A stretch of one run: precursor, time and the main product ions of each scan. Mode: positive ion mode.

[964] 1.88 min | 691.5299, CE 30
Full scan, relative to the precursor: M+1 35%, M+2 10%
strong (>30%): 691.5286
medium (5-30%): 59.0613 92.1038 241.2323
weak (<5%): 119.9213

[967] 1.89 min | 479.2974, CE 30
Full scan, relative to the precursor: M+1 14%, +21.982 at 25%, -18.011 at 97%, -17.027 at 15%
strong (>30%): 59.0613
medium (5-30%): 54.7617 98.0210 135.2269 287.5357 341.2237

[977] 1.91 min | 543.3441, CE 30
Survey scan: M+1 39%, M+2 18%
strong (>30%): 59.0613
medium (5-30%): 71.9649 92.1018 164.0226 189.0074 203.1247 300.1793

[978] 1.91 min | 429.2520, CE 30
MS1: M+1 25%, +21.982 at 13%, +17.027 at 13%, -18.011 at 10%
strong (>30%): 59.0613 313.2050
medium (5-30%): 59.0730 92.1021 295.1969 302.8031 331.2153 382.6608 394.4797 395.9402

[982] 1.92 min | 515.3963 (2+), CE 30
strong (>30%): 231.1433 350.2580
medium (5-30%): 85.1019 92.1046 112.0286 131.0016 223.0493 231.1650 313.2031 313.2761 350.7599 387.2413
weak (<5%): 331.2170 1025.5874

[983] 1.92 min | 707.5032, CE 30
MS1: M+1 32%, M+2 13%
strong (>30%): 59.0612 92.1019 411.4880 508.5927
medium (5-30%): 254.1741 317.8509

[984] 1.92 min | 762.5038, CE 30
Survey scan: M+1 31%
strong (>30%): 313.2049 331.2158 432.2252
medium (5-30%): 59.0613 59.9775 92.1013 97.9366 243.1127 295.1950 369.2339 381.2720

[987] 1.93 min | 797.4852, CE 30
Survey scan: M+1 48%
strong (>30%): 92.1050 467.2072
medium (5-30%): 59.9726 228.9782 527.1005

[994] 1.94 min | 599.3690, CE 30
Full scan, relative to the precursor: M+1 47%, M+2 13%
strong (>30%): 59.0614
medium (5-30%): 92.1018 92.1065 134.0942 167.0603 239.2016 321.9958 439.0259

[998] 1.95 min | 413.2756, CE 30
strong (>30%): 59.0613 101.0413 157.0669 175.0457 353.2678
medium (5-30%): 55.0639 92.1001 181.0849 413.2732

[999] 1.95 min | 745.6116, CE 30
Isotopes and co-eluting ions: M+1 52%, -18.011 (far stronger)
strong (>30%): 59.0613 92.1017
medium (5-30%): 64.8855 92.1066 477.0240

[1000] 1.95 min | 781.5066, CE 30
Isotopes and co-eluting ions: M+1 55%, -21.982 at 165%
strong (>30%): 56.0479 61.9589 68.0794 92.1025 96.0476 213.0020 227.9029 332.9478 354.6845 450.2479 451.2304 548.3453 761.7850

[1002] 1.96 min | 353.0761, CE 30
strong (>30%): 92.1018 92.1067 299.9406

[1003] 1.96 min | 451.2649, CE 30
strong (>30%): 59.0614 92.1049
medium (5-30%): 68.0857 69.9238 75.9146 92.0994

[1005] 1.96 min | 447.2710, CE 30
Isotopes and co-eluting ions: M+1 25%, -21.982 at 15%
strong (>30%): 59.0614
medium (5-30%): 57.1185 57.1336 69.4226 73.6571 73.8326 85.1300 103.4375 107.7274 245.9179 271.5791 325.2771

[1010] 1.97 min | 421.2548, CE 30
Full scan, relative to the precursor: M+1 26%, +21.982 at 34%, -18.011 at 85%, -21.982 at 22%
strong (>30%): 59.0612
medium (5-30%): 75.9734 337.4067 348.1337

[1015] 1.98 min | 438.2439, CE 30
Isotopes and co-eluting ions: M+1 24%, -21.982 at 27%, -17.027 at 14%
strong (>30%): 92.1040 107.9676
medium (5-30%): 64.0560 68.0011 77.9757 137.1187 258.2875

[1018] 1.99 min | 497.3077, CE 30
strong (>30%): 59.0613
medium (5-30%): 60.9951 92.1028 105.0715

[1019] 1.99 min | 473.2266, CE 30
strong (>30%): 59.0613 142.9482
medium (5-30%): 62.9275 175.0450 219.8414 395.6607 413.2720

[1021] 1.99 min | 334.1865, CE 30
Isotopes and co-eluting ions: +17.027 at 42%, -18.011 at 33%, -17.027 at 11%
strong (>30%): 50.9535 62.8941 80.9731 92.1040 97.0655 100.0271 276.0796

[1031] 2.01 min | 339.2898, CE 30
strong (>30%): 65.0271 69.0705 81.0707 83.0861 95.0862 97.1017 109.1016 121.1023 339.2885

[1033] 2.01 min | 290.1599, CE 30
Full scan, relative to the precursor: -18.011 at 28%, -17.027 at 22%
strong (>30%): 104.9921 169.0860 211.7973 242.2482
medium (5-30%): 100.9948 101.8848

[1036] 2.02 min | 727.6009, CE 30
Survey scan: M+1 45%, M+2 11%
strong (>30%): 59.0613

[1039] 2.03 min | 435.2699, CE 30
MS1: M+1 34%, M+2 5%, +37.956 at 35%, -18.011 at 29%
strong (>30%): 59.0613 104.9929
medium (5-30%): 53.9507 92.1016 92.1067 334.1270 353.2668

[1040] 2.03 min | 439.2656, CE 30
strong (>30%): 59.0613
medium (5-30%): 92.1025 255.0144 268.2927

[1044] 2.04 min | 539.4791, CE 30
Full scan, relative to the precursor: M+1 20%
strong (>30%): 59.0613
medium (5-30%): 182.0479 232.0313 437.3139

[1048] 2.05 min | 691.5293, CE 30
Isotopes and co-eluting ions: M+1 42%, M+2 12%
strong (>30%): 691.5306
medium (5-30%): 453.3019
weak (<5%): 59.0613 92.1008 100.1401 142.0970 379.2663 577.1155

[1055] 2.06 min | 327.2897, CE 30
strong (>30%): 57.0708 71.0862 83.0862 95.0861 98.9846 109.1014 327.2888
medium (5-30%): 69.9194 81.0706 85.1020 189.0845 231.9367

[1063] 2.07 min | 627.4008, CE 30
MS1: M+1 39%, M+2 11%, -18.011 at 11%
strong (>30%): 59.0614
medium (5-30%): 154.0411 267.0059 341.3097 387.7520 396.4091
weak (<5%): 70.8783

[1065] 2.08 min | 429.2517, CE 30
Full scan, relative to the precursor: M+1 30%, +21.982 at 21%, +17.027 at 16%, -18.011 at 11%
strong (>30%): 59.0612 92.1031 313.2041
medium (5-30%): 53.0256 331.2173

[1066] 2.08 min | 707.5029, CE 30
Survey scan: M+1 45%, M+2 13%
strong (>30%): 59.0613 65.9586 102.0129 223.8844 572.0840 582.1970

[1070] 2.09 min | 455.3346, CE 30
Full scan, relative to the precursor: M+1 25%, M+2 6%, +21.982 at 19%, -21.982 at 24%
strong (>30%): 59.0615 455.3353
medium (5-30%): 92.1012 92.1061 121.1417 139.9607 156.8217 241.0055 263.2212 422.1440

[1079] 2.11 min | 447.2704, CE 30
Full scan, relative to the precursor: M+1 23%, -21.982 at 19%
strong (>30%): 59.0614
medium (5-30%): 53.0739 58.0402 238.9256

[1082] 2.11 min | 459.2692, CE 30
strong (>30%): 59.0613
medium (5-30%): 62.0343 71.0924 92.1026 210.1581 403.2031 428.5033

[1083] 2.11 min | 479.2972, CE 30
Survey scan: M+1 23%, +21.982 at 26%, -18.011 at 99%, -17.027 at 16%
strong (>30%): 59.0614
medium (5-30%): 56.9919 92.1001 92.1049 145.1010 151.0412 283.0260 391.7807 396.9467 451.6665 452.1036

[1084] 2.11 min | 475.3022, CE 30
strong (>30%): 59.0613
medium (5-30%): 128.0305 146.0244 182.2272 263.8748 276.2205 435.2114

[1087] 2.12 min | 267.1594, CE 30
strong (>30%): 92.1046 97.0654 98.9850 109.0652 123.0811 169.0863 225.8061 267.1567

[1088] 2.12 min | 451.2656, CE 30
strong (>30%): 59.0614
medium (5-30%): 94.0454 122.8951 201.2138 290.8887

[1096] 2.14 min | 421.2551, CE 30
strong (>30%): 59.0613
medium (5-30%): 52.6789 59.4159 59.4750 93.2047 127.9234 153.2337 157.4057 159.3272 179.6027 222.5967 409.7761

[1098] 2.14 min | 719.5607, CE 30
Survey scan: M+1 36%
strong (>30%): 719.5621
medium (5-30%): 59.0614 68.9634 92.1056 229.9670 409.7933

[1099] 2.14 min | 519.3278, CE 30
strong (>30%): 59.0613
medium (5-30%): 134.0742 223.1687 231.0481 243.1235 270.0524 350.8763

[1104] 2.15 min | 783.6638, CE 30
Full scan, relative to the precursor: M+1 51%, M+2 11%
strong (>30%): 59.0613

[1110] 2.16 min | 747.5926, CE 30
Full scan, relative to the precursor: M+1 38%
strong (>30%): 747.5931
medium (5-30%): 407.2931
weak (<5%): 52.9186 83.0664 92.1015 112.9193 231.2384 275.9588

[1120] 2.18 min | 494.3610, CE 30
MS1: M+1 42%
strong (>30%): 322.3469 340.3579
medium (5-30%): 59.0613 82.9297 92.1049 126.0398 152.8636 172.1435 394.0168 420.3249 494.3588

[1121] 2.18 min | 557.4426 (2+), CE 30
strong (>30%): 245.1585 378.2891
medium (5-30%): 81.6954 95.0860 96.4433 112.0286 216.9030 223.0484 323.2242 341.2365 378.7910 415.2705 583.2778 821.0328

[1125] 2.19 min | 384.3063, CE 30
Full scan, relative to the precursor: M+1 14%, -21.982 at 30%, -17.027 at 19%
strong (>30%): 54.9593 92.1034 381.4144 384.3029

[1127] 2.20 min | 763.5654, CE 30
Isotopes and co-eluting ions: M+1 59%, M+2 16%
strong (>30%): 59.0614 92.1046
medium (5-30%): 84.9809 89.1062 102.9416 250.2986 366.0952 506.9076 526.3912 684.4818

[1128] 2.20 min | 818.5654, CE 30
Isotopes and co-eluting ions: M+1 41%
strong (>30%): 92.1027 341.2359 460.2572
medium (5-30%): 86.0271 98.0385 224.7520 454.5518 524.4548 575.4233 614.0069 756.1169

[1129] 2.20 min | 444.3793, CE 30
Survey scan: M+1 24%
strong (>30%): 59.0613 92.1044
medium (5-30%): 192.7834 265.1635 328.3789

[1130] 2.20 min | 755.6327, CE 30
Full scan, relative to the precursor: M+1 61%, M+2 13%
strong (>30%): 59.0613
medium (5-30%): 172.1437 205.8732 259.9601 565.2597 616.9265 666.7081

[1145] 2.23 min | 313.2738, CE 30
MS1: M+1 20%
strong (>30%): 57.0708 71.0864 85.1019 95.0861 313.2737
medium (5-30%): 57.0344 67.0551 69.0707 81.0706 83.0864 91.0550 97.1016 109.1018 257.2484

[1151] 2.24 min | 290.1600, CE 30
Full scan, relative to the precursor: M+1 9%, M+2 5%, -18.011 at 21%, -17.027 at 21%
strong (>30%): 85.0406 92.1033 101.0602 116.1493 169.0861 230.1214
medium (5-30%): 52.0748 83.0557

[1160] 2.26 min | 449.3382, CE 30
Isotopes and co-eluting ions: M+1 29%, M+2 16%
strong (>30%): 59.0613
medium (5-30%): 92.1022
weak (<5%): 223.8927

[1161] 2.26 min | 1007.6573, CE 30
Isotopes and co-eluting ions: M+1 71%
strong (>30%): 92.1028 110.1261 181.0290 362.8980 465.9791 815.9530 888.4218 991.3972

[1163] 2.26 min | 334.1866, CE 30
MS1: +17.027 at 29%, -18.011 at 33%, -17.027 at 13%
strong (>30%): 92.1004 92.1054 109.0651 129.0638 131.8944 138.0360 141.1252

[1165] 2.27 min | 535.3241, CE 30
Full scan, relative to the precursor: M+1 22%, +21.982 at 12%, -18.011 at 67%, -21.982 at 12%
strong (>30%): 59.0613
medium (5-30%): 89.8852 104.9089 160.1767 261.9219 283.0611 424.6930

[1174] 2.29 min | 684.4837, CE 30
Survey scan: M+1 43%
strong (>30%): 88.1128
medium (5-30%): 59.0615 92.1011 92.1063

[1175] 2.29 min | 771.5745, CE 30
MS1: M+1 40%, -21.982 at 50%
strong (>30%): 413.2670
medium (5-30%): 59.0005 59.0612 59.0820 67.0026 92.1021 150.1911 259.9123 301.1411 335.8073 493.6760 698.3555

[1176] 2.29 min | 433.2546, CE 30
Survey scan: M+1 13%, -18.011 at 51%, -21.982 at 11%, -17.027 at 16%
strong (>30%): 59.0613
medium (5-30%): 163.0275 214.8433 287.0049

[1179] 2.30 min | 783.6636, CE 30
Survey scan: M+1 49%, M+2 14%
strong (>30%): 59.0614

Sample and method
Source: Homo sapiens
Instrument: Thermo Q Exactive Orbitrap
Strain: A375
Material: melanoma cells
Extract: methanol
Method: positive ion mode, C18 reversed phase
Sample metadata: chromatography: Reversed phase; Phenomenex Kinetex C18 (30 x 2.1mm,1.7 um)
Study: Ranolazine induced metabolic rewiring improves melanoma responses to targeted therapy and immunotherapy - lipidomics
